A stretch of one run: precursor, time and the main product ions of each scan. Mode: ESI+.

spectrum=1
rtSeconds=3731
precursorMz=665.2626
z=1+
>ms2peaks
341.3354; 6
342.3923; 13
343.3197; 14
552.3860; 7
553.5148; 14
566.7161; 4
607.7469; 4
608.5135; 29
609.5184; 100
629.7681; 3
630.6595; 12
646.8011; 14
647.7418; 25
648.6913; 52

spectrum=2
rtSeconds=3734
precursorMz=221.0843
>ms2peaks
95.0937; 7
98.9989; 7
107.0849; 12
117.0477; 44
128.8711; 31
153.1720; 13
161.0839; 15
163.0650; 7
165.1509; 10
175.0323; 15
177.8091; 25
179.1276; 19
193.0834; 6
203.1480; 100

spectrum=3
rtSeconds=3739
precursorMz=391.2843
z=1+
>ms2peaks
71.0222; 13
113.0272; 27
148.9525; 100
166.9409; 21
261.0260; 17
279.1528; 87
294.2707; 7

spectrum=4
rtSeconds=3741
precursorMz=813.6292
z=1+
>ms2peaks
183.9601; 100
184.9521; 12
207.9187; 2
627.6177; 2
628.5893; 5
629.6329; 9
630.6830; 3
651.7158; 2
672.6268; 2
752.6228; 10
753.5849; 67
754.5789; 21
794.7440; 4
795.8151; 7

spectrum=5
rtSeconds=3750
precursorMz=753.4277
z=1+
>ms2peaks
361.3607; 11
362.3332; 12
364.3442; 8
392.3824; 43
393.3661; 30
414.3293; 13
612.6801; 9
628.6710; 76
629.7279; 40
694.6221; 9
709.6454; 100
710.6368; 56
734.7987; 11
735.7425; 15

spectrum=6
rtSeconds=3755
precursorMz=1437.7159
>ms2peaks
768.7906; 76
788.7922; 80
811.1227; 73
916.6473; 57
979.9318; 76
1115.9386; 75
1117.1138; 56
1166.2614; 62
1178.2273; 59
1200.8395; 57
1275.2288; 81
1363.1545; 73
1378.1180; 100
1420.3674; 65

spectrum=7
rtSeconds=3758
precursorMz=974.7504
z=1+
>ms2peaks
92.9470; 3
134.0210; 4
152.1533; 4
184.0735; 54
224.9793; 26
246.1995; 4
265.9888; 13
266.9897; 100
297.1157; 4
307.2556; 4
404.6959; 4
491.8320; 4
620.6017; 4
714.6437; 4

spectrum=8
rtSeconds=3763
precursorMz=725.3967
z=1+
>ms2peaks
237.2960; 1
333.3394; 24
340.0260; 25
351.3464; 100
351.9522; 3
601.7428; 4
627.7344; 1
666.7441; 2
705.9792; 2
706.9468; 1
707.7598; 11
708.4855; 38

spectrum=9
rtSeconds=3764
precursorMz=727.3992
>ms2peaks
334.4055; 21
340.0825; 15
341.1658; 12
342.1187; 27
351.3817; 100
352.4131; 46
353.4148; 60
453.4468; 11
454.4116; 24
596.8387; 17
603.5520; 13
629.6516; 12
668.7265; 24
710.3596; 96

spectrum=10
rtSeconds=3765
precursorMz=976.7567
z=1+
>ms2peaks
265.2451; 5
632.9387; 7
634.0225; 27
634.7537; 32
651.8019; 7
652.8725; 6
668.6703; 3
669.6267; 2
695.7957; 2
796.8972; 4
814.9080; 2
836.0211; 2
958.8970; 100
959.5536; 2

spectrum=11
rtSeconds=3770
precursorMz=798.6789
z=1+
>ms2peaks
183.9885; 65
184.9717; 17
185.9993; 4
504.4537; 2
591.6932; 2
613.5979; 2
618.7633; 22
636.8358; 4
657.7311; 73
738.5851; 8
739.6002; 27
754.6447; 2
755.6947; 7
780.7582; 100

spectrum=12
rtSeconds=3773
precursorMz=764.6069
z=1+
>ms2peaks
184.0024; 100
185.0155; 30
186.0841; 12
378.3105; 1
579.6569; 3
623.7300; 2
639.7282; 2
640.7461; 2

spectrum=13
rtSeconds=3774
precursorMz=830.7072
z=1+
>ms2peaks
184.0872; 9
446.4271; 2
645.8320; 4
647.7325; 5
667.7734; 2
668.7975; 100
689.7799; 7
770.9764; 2
771.6689; 30
772.7429; 3
787.6637; 11
788.7199; 1
812.9802; 7
822.0266; 2

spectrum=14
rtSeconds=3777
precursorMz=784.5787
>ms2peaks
183.9949; 10
392.3124; 2
393.3361; 2
394.4270; 1
483.4073; 2
579.6909; 3
600.5952; 2
601.6043; 17
643.6804; 5
724.7889; 16
725.6126; 100
749.7667; 1
766.7783; 1

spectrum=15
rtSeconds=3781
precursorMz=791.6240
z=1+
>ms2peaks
98.9836; 1
124.9998; 8
127.0041; 2
184.0734; 100
185.0770; 33
186.0777; 24
187.0805; 2

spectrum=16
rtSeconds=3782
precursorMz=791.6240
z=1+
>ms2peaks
184.0308; 100
185.0498; 33
186.0496; 17
187.0623; 2
237.1387; 2
238.1326; 3
239.1722; 2
605.7051; 3
606.7568; 16
650.7262; 2
731.7121; 2
732.7106; 3
747.7472; 2
773.7810; 2

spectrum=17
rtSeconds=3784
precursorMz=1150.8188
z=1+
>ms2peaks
594.6145; 32
618.8567; 42
630.3771; 33
645.8805; 35
757.6621; 36
782.8127; 41
806.7923; 33
811.8350; 44
909.9446; 35
933.6409; 32
997.3970; 47
1085.8964; 35
1090.9728; 65
1132.9788; 100

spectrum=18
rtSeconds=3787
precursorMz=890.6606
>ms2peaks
184.0134; 100
504.5062; 9
505.4960; 4
506.5162; 11
605.5896; 10
606.3972; 24
608.4800; 4
626.6107; 6
803.7586; 17
808.7919; 7
830.7661; 5
831.7572; 5
832.9199; 5
873.0400; 11

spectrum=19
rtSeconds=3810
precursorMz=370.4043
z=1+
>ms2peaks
85.0584; 54
106.0301; 33
132.0961; 32
166.0797; 23
198.2090; 31
226.2274; 24
233.2640; 21
272.2728; 20
293.3334; 33
310.3749; 100
311.2218; 42
328.3742; 34
354.3311; 30
355.2042; 52

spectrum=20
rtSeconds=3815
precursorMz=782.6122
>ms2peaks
184.0173; 6
363.3906; 2
390.3535; 2
391.3552; 37
392.3210; 94
393.2393; 3
420.3834; 9
577.6450; 2
599.5914; 19
641.6899; 19
722.9125; 7
723.5912; 100
724.5475; 4
764.6552; 16

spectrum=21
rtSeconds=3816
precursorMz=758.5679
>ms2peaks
183.9701; 100
280.9849; 20
282.0602; 3
298.9313; 5
340.9984; 4
355.0461; 4
415.0717; 3
429.0409; 14
503.0879; 25
504.2592; 6
617.5928; 24
698.8008; 4
699.6570; 7
740.8134; 8

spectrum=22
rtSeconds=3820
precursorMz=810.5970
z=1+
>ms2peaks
95.0853; 2
124.9998; 3
146.9819; 75
184.0735; 100
265.2527; 2
418.3414; 1
467.2534; 5
469.2683; 2
605.5508; 42
606.5533; 2
627.5318; 59
628.5379; 3
751.5234; 16
810.5984; 6

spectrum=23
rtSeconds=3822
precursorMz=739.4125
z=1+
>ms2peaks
339.9954; 26
365.3830; 100
379.3794; 2
399.3448; 2
608.8842; 7
614.7894; 2
615.7184; 4
641.7009; 2
679.1472; 2
679.8712; 2
680.6697; 3
695.8018; 2
721.1077; 5
722.3122; 50

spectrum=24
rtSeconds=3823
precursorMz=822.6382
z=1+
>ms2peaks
183.9689; 100
264.2372; 23
265.2410; 16
640.7542; 10
641.7599; 40
642.7487; 48
643.7393; 6
644.8347; 7
659.7413; 11
660.7466; 14
681.7066; 6
762.7040; 5
763.7217; 40
779.6732; 5

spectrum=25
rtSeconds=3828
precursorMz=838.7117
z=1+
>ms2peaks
183.9980; 100
184.9467; 3
653.5996; 9
655.7549; 6
658.7771; 6
676.7444; 2
697.7671; 8
761.6985; 9
778.7705; 11
779.7137; 52
791.6664; 22
808.8644; 3
820.7739; 25
821.7042; 2

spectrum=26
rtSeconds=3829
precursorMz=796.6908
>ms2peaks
184.0738; 40
252.2694; 10
253.2728; 7
264.2691; 100
265.2722; 74
266.2752; 10
282.2798; 10
283.2830; 7
615.6282; 10
616.6331; 6
617.6437; 9
633.6381; 9
634.6425; 5
796.6987; 8

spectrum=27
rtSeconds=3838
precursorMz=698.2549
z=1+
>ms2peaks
147.0659; 9
149.0451; 51
167.0557; 8
207.0328; 14
209.0119; 5
221.0848; 100
222.0852; 6
225.0433; 70
239.0953; 38
281.0515; 40
295.1035; 35
299.0621; 35
355.0706; 10
369.1223; 15

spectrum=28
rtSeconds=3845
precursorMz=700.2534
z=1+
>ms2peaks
149.0449; 64
221.0844; 100
222.0850; 26
223.0810; 32
225.0431; 71
226.0433; 19
227.0396; 24
239.0951; 41
281.0512; 31
283.0480; 18
295.1030; 25
297.1011; 17
299.0616; 28
301.0590; 16

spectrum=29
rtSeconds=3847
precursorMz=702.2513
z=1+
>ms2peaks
149.0448; 99
150.0437; 22
151.0414; 44
221.0844; 96
222.0847; 48
223.0807; 85
225.0430; 100
226.0433; 42
227.0392; 73
239.0950; 39
241.0916; 34
281.0508; 23
283.0483; 46
301.0588; 46

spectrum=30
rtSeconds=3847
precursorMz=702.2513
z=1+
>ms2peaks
221.0726; 36
222.0795; 25
223.0901; 36
295.1509; 28
296.1317; 32
297.1414; 55
298.1068; 18
299.1364; 16
369.2173; 20
370.1811; 25
371.1800; 67
372.1839; 33
373.1810; 34
685.1543; 100

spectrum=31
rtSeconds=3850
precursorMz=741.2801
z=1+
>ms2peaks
371.4419; 86
467.4486; 46
468.4493; 41
599.5922; 25
600.6921; 28
609.7317; 33
680.9876; 54
681.7890; 100
682.6033; 43
683.7635; 42
699.7966; 28
712.7914; 23
722.7585; 60
723.9424; 84

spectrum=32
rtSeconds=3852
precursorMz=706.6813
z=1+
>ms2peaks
184.0173; 88
185.0087; 6
407.4844; 7
409.4655; 4
565.7177; 9
579.5354; 14
580.4602; 24
601.6659; 14
630.7155; 66
646.6972; 8
648.6976; 100
687.9429; 4
688.8154; 36
689.8079; 12

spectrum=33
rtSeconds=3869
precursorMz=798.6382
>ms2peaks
183.9553; 100
184.9237; 4
591.6351; 2
613.6270; 2
615.6138; 5
635.7123; 4
656.6891; 2
657.6227; 16
738.5752; 9
739.5510; 35
740.6377; 3
755.5297; 4
780.0775; 2
780.8441; 4

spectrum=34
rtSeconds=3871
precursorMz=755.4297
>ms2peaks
340.0580; 12
341.1681; 13
342.0010; 23
361.3953; 29
363.4061; 20
379.4119; 98
380.4292; 53
381.4348; 74
670.8441; 3
695.6091; 9
696.5590; 6
736.0928; 6
737.0089; 13
738.3880; 100

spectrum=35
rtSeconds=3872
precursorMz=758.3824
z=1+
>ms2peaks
183.9896; 68
339.2278; 18
364.2299; 32
367.3257; 22
390.2675; 16
392.3016; 83
395.3765; 10
420.3296; 100
503.0676; 5
617.6929; 6
698.6270; 22
699.5842; 7
739.6804; 6
740.6381; 34

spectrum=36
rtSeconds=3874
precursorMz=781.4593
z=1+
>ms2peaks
95.0853; 8
120.9660; 16
146.9816; 37
164.0085; 18
184.0733; 100
185.0774; 9
389.3049; 19
390.3080; 34
413.3081; 11
597.4787; 13
598.5010; 19
598.5323; 18
737.5432; 17
738.5565; 12

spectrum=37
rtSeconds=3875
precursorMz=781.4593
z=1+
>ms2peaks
389.4428; 24
390.3167; 19
392.3677; 73
393.3295; 56
413.4274; 19
420.5098; 19
597.6331; 19
640.7067; 21
721.6070; 100
722.6518; 76
737.6703; 69
738.7343; 37
762.8306; 13
763.7551; 22

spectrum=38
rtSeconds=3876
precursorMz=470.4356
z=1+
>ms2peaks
270.2367; 100
452.5056; 37

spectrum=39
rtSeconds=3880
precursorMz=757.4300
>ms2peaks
183.9555; 26
281.1516; 9
342.0798; 14
361.7151; 15
379.3901; 16
381.4611; 51
551.6357; 10
574.6993; 16
640.7609; 20
697.5877; 100
698.6097; 86
738.8467; 23
739.7659; 43
740.5106; 38

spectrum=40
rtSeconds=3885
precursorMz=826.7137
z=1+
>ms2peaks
184.0388; 23
185.0892; 2
641.7709; 2
643.6936; 3
646.7326; 5
685.7378; 100
766.8447; 2
767.6651; 37
768.7927; 3
783.7943; 1
798.1159; 1
808.8289; 27
809.8723; 2
817.6221; 1

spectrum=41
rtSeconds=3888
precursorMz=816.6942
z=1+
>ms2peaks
183.9976; 100
185.0007; 29
185.9538; 14
187.0375; 1
631.6866; 7
675.7016; 5
685.5891; 2
692.6711; 1
756.6826; 2
757.6042; 13
758.7608; 2
773.5709; 2
798.7334; 24
799.7788; 3

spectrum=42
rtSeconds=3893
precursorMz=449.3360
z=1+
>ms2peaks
95.0852; 21
109.1468; 11
110.1184; 12
117.9334; 12
122.9074; 13
149.0235; 43
150.0270; 27
166.1363; 14
249.8970; 11
302.6740; 12
350.3791; 19
351.3819; 100
362.9062; 11
418.8603; 14

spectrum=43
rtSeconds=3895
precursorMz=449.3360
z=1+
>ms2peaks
85.0891; 18
99.1114; 17
141.0969; 49
142.1066; 45
149.0888; 11
289.0548; 16
290.2108; 51
291.1525; 73
308.2981; 30
309.3475; 32
391.2378; 15
413.4463; 26
431.3738; 100
432.2585; 24

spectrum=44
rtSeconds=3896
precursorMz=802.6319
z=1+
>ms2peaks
183.9801; 100
184.9847; 3
617.7584; 2
660.8594; 2
661.6840; 94
678.7621; 12
679.7856; 5
742.6828; 3
743.5579; 4
759.6487; 10
760.8164; 3
767.7433; 2
783.9615; 4
784.7700; 6

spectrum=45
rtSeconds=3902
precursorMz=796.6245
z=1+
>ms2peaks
184.0295; 100
392.3483; 4
612.9741; 4
613.6786; 12
615.7457; 6
655.7393; 28
736.7021; 24
737.6396; 52
738.6828; 3
752.6675; 3
753.6902; 4
763.6422; 7
778.8367; 4
779.7474; 3

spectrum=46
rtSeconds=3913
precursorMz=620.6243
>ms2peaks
250.2108; 16
251.2175; 20
252.1752; 7
264.3138; 9
265.2422; 9
266.2322; 6
268.1638; 1
269.2307; 2
283.2978; 2
584.6768; 1
590.6790; 9
600.5193; 1
602.6423; 100
603.6790; 8

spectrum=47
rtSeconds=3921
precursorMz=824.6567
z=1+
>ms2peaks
184.0254; 100
184.9612; 7
292.2828; 21
293.2993; 23
641.6372; 17
642.7628; 10
643.7982; 35
644.7495; 64
646.7253; 7
661.7560; 12
662.7930; 12
683.7083; 48
765.6551; 82
781.6850; 91

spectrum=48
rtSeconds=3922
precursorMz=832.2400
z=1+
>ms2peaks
149.0450; 30
184.0736; 13
221.0846; 45
225.0433; 18
239.0952; 17
281.0514; 40
285.0099; 23
299.0620; 35
341.0179; 21
344.9771; 8
355.0705; 100
359.0288; 22
400.9852; 11
415.0372; 23

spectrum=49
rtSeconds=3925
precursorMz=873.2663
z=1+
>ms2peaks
183.9752; 62
506.2828; 8
599.6134; 20
687.7948; 15
688.6659; 20
689.6589; 9
787.7631; 9
812.2014; 11
813.6333; 100
814.6965; 23
826.8097; 8
829.7358; 16
854.9960; 44
855.9045; 14

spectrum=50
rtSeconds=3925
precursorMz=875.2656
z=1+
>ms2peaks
104.1071; 3
120.9661; 5
125.0000; 3
146.9816; 2
164.0083; 10
184.0734; 100
185.0770; 7
637.3701; 3
639.3909; 2
692.5424; 2
711.6387; 3
733.6102; 17
734.6122; 9
831.5843; 2

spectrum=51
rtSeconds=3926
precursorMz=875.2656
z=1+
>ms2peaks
184.0090; 39
601.5685; 21
637.5890; 47
639.5898; 25
692.8256; 16
733.8122; 100
734.8013; 53
815.8708; 33
816.8095; 65
831.7062; 99
832.8239; 52
844.0432; 17
857.0256; 35
858.0280; 22

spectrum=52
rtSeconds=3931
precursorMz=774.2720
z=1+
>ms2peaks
149.0450; 55
184.0735; 100
221.0846; 94
222.0851; 26
223.0811; 26
225.0432; 61
226.0433; 15
227.0392; 17
239.0952; 38
281.0513; 28
283.0487; 14
295.1031; 22
299.0621; 25
301.0591; 12

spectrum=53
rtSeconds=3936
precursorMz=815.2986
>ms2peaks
183.9919; 100
185.0102; 13
186.1550; 2
755.7358; 1
796.7316; 14
797.8654; 6

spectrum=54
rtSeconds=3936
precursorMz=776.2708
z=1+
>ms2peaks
149.0448; 27
151.0414; 10
184.0733; 100
221.0844; 39
222.0849; 18
223.0807; 23
225.0430; 27
226.0433; 10
227.0392; 18
239.0951; 13
281.0512; 10
283.0482; 13
301.0590; 11
652.6010; 31

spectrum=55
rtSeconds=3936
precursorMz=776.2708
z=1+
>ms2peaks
184.0220; 28
221.0703; 32
222.0831; 17
223.0338; 29
295.1006; 27
296.0915; 20
297.0853; 35
369.1751; 21
370.2118; 20
371.1743; 48
372.1616; 19
373.1445; 17
652.6771; 100
759.2292; 42

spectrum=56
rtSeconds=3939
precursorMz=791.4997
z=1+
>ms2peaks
104.1077; 1
125.0000; 4
184.0734; 100
185.0770; 28
186.0778; 13
285.0966; 1
344.8538; 1
630.7821; 1
650.5199; 2
690.3838; 1
741.2980; 1

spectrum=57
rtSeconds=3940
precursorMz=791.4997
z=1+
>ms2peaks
183.9722; 100
184.9890; 26
185.9908; 11
321.9879; 6
417.4521; 12
435.4339; 28
605.7703; 5
606.6519; 35
649.5911; 4
650.6415; 4
667.6956; 4
772.7275; 7
773.8094; 7
774.5794; 4

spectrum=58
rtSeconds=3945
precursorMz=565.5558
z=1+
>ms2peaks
169.1980; 18
239.1569; 11
253.2746; 17
267.2183; 66
281.2720; 27
297.3386; 15
300.3113; 12
309.2793; 75
371.4257; 15
505.4512; 16
523.5505; 17
529.5286; 15
547.5334; 100
548.4940; 51

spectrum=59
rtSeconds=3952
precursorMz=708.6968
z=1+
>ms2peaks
184.0566; 4
407.4141; 4
409.3961; 29
411.4316; 9
575.7291; 4
603.6591; 25
632.7239; 54
650.7576; 79
651.8237; 5
652.6889; 8
663.5650; 100
664.4785; 3
690.7122; 12
691.7321; 17

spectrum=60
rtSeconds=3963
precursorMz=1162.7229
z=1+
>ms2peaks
483.5053; 35
533.5454; 25
716.0410; 23
829.6878; 29
849.4926; 22
972.9968; 25
980.9438; 28
1047.4464; 24
1079.1427; 21
1102.3748; 23
1119.5068; 33
1128.0118; 30
1145.5225; 94
1146.1875; 100

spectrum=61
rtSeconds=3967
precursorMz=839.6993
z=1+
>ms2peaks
184.0158; 100
184.9866; 2
654.4987; 2
656.7122; 3
754.7811; 3
762.6735; 9
774.7761; 2
779.7455; 8
780.7128; 34
781.7980; 2
792.6837; 24
793.6205; 2
821.8247; 33
822.6953; 3

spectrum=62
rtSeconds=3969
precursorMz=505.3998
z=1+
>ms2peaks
109.0979; 9
111.1341; 5
123.1052; 10
137.0332; 10
151.1083; 16
165.1118; 7
295.3444; 6
309.3381; 5
435.6638; 5
445.4962; 6
447.4381; 7
487.5785; 100
488.5929; 44
497.3170; 9

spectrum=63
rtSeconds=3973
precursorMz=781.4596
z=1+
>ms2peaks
291.2747; 1
293.3515; 1
305.3540; 1
340.0020; 17
389.4274; 39
406.2225; 3
407.4391; 100
762.2731; 1
763.0041; 1
764.3165; 24

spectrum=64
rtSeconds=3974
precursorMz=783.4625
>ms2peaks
183.9699; 7
339.9911; 19
340.9662; 11
341.9716; 16
389.3890; 50
390.4252; 33
391.4225; 35
407.4180; 100
408.4491; 71
599.6553; 11
723.5340; 67
724.5858; 39
765.5103; 25
766.4404; 44

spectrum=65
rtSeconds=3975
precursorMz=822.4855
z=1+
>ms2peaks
184.0205; 100
184.9036; 2
462.5005; 2
526.4528; 3
554.5599; 3
639.7054; 7
642.8205; 11
644.8548; 3
660.8200; 3
681.8088; 4
762.9344; 7
763.7797; 27
804.0358; 2
804.8353; 5

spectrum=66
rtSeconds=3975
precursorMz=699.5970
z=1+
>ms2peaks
97.1009; 7
105.0003; 100
111.1166; 4
123.0108; 3
125.1324; 1
159.0110; 2
177.0217; 3
357.2845; 1
429.3027; 3

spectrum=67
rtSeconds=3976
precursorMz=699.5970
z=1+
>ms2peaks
251.2723; 1
269.2496; 5
357.3212; 42
370.2387; 1
375.3510; 14
383.4460; 1
385.3459; 2
411.4400; 1
429.3647; 100
447.4274; 1
601.6602; 1
641.7479; 1
681.6512; 54
682.7278; 1

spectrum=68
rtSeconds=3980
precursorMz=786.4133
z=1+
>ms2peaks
184.0075; 100
392.3273; 9
395.3956; 3
409.4629; 2
504.4516; 1
601.5876; 2
602.6481; 3
645.7209; 3
661.7067; 1
725.4625; 1
726.6034; 18
727.6390; 7
767.8954; 4
768.7563; 6

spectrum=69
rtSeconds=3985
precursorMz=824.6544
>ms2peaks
183.9558; 100
185.0110; 2
510.4941; 1
551.5887; 2
641.6875; 7
669.6582; 1
683.6097; 14
701.6364; 1
764.6860; 5
765.6351; 65
766.5626; 2
781.6929; 11
805.9705; 1
806.8239; 3

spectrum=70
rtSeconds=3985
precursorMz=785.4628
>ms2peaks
184.0101; 55
184.9949; 4
390.3919; 3
409.4587; 5
601.5858; 13
602.6910; 9
644.7490; 3
661.6625; 7
724.8139; 10
725.6223; 100
726.6051; 57
727.6707; 6
766.9275; 5
767.8327; 19

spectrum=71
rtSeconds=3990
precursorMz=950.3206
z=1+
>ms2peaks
149.0448; 16
177.0763; 4
184.0735; 32
207.0324; 15
209.0115; 7
221.0843; 31
223.0638; 65
225.0431; 71
239.0953; 13
251.0950; 100
281.0511; 19
299.0618; 16
341.0173; 4
355.0703; 9

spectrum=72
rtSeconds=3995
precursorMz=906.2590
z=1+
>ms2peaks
149.0449; 45
221.0845; 67
225.0431; 38
239.0951; 26
266.9989; 10
281.0513; 45
285.0097; 28
299.0618; 39
341.0178; 70
355.0702; 100
359.0286; 70
400.9848; 18
415.0367; 21
429.0885; 35

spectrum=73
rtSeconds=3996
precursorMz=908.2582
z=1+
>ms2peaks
149.0449; 71
221.0843; 90
225.0431; 54
281.0512; 52
285.0095; 39
299.0618; 46
341.0176; 72
343.0161; 35
355.0703; 100
356.0706; 45
357.0675; 55
359.0285; 73
360.0295; 34
361.0264; 36

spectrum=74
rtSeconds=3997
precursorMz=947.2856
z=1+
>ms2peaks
146.9821; 9
154.0051; 6
184.0735; 100
208.2547; 6
231.9609; 6
306.0089; 14
349.4251; 6
426.9154; 6
483.6617; 6
528.6959; 6
536.9114; 7
653.6118; 7
678.6169; 12
802.6246; 9

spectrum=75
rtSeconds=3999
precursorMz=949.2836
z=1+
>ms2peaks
580.7656; 13
664.6453; 12
765.6920; 11
809.6940; 15
863.7249; 21
864.7010; 29
875.7467; 14
886.6697; 13
888.6575; 21
889.7504; 100
890.8311; 33
913.9197; 12
930.9038; 28
931.8618; 42

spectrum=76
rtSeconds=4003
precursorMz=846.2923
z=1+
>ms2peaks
147.0656; 8
149.0449; 45
167.0555; 8
184.0735; 5
207.0325; 14
209.0118; 5
221.0845; 100
225.0431; 71
239.0951; 39
281.0512; 33
295.1031; 25
299.0619; 32
355.0703; 12
369.1218; 8

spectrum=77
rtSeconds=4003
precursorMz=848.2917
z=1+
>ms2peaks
149.0448; 57
167.0554; 11
184.0735; 42
207.0324; 15
221.0844; 100
222.0850; 25
223.0806; 22
225.0431; 74
226.0435; 17
227.0393; 18
239.0951; 43
281.0512; 29
295.1030; 22
299.0619; 26

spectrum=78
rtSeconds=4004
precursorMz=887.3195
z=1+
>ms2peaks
184.0383; 13
479.4747; 9
504.4137; 9
506.3902; 9
605.4550; 10
630.4708; 10
703.8262; 18
826.0364; 9
826.7266; 23
827.6725; 100
828.6775; 71
855.7347; 9
868.8095; 71
869.7387; 67

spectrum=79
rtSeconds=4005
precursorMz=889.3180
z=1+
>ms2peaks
504.5139; 6
615.6477; 4
632.5549; 4
705.6372; 25
706.6526; 10
801.3775; 4
804.2505; 4
828.7183; 10
829.6579; 100
830.6602; 59
831.5773; 4
845.6581; 5
870.7793; 20
871.7600; 25

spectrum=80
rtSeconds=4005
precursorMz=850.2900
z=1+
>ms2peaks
124.9998; 6
149.0450; 20
184.0737; 100
185.0774; 6
221.0848; 23
222.0850; 9
223.0815; 12
225.0433; 23
226.0432; 8
227.0397; 13
239.0950; 8
281.0514; 7
301.0597; 7
666.6171; 13

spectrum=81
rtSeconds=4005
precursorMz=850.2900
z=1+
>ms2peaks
184.0043; 28
221.0480; 48
222.0540; 23
223.0255; 29
295.0911; 37
296.1422; 21
297.1089; 40
369.2582; 27
370.2050; 24
371.1505; 50
372.1320; 22
790.7081; 100
791.7101; 62
833.3054; 34

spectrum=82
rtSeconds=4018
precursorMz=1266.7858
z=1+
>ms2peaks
656.5461; 26
751.5911; 21
759.7171; 26
836.7491; 24
915.4218; 18
997.4296; 27
1010.8490; 18
1178.2263; 19
1182.8657; 19
1207.3193; 22
1208.1838; 27
1219.7826; 21
1237.4269; 19
1249.6621; 100

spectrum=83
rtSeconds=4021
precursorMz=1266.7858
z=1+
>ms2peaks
423.1960; 24
575.6370; 21
634.5095; 26
640.6903; 19
749.8908; 34
770.8824; 19
778.7032; 18
964.0545; 20
1084.9639; 24
1204.6195; 23
1207.2124; 36
1222.9156; 57
1248.5256; 36
1249.3625; 100

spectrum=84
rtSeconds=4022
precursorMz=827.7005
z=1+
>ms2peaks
183.9712; 100
184.9712; 2
575.4839; 3
686.7983; 2
742.7882; 2
767.8334; 5
768.6691; 7
769.7654; 2
771.5434; 2
784.6324; 1
809.7451; 30

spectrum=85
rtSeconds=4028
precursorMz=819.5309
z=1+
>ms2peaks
184.1328; 21
322.1307; 9
445.5352; 50
463.5208; 100
634.6768; 37
678.9157; 20
721.7782; 6
759.7900; 15
760.6533; 65
761.9396; 8
790.1605; 9
801.2620; 8
802.0270; 23
802.7620; 6

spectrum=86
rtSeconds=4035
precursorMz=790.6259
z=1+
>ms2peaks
183.9678; 100
184.9354; 18
186.0551; 5
506.4444; 1
605.5759; 59
606.1823; 3
649.0015; 1
649.7308; 11
666.7708; 12
731.5114; 4
747.5588; 4
771.9336; 2
772.8238; 7
773.7798; 3

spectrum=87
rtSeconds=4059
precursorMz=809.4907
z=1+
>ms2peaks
333.3928; 1
340.0583; 17
417.5011; 52
434.2887; 2
435.5352; 100
749.6090; 3
750.7961; 7
790.3786; 1
791.3514; 2
792.4429; 15

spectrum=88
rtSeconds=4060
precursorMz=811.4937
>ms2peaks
184.0537; 21
340.1483; 10
341.1105; 5
342.0650; 10
419.4955; 33
437.5272; 58
627.7479; 16
628.7211; 8
750.8851; 10
751.6782; 100
752.6566; 59
793.0881; 6
793.9008; 9
794.6102; 22

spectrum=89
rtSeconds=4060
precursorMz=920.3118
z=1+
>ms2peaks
147.0657; 8
149.0450; 52
167.0556; 8
184.0735; 17
207.0326; 16
209.0118; 6
221.0846; 100
225.0432; 79
239.0952; 39
281.0513; 41
295.1032; 23
299.0620; 36
355.0703; 14
369.1220; 8

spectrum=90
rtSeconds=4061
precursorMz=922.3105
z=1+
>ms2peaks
147.0657; 12
149.0450; 63
207.0327; 18
221.0846; 100
222.0852; 24
223.0808; 18
225.0433; 80
226.0433; 18
227.0393; 14
239.0953; 41
281.0513; 37
295.1034; 20
299.0621; 30
301.0595; 11

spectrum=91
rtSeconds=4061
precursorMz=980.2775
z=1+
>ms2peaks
147.0656; 20
149.0448; 100
221.0845; 91
225.0429; 68
239.0950; 32
266.9989; 23
281.0512; 90
285.0098; 55
299.0617; 79
341.0179; 73
344.9765; 33
355.0698; 36
359.0287; 74
400.9844; 21

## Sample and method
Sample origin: Homo sapiens
Acquired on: LTQ Orbitrap Velos
Material: primary lung fibroblasts
Treatment: mock infection (no virus)
Method: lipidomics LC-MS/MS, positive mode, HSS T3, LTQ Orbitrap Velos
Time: 12 h
Project: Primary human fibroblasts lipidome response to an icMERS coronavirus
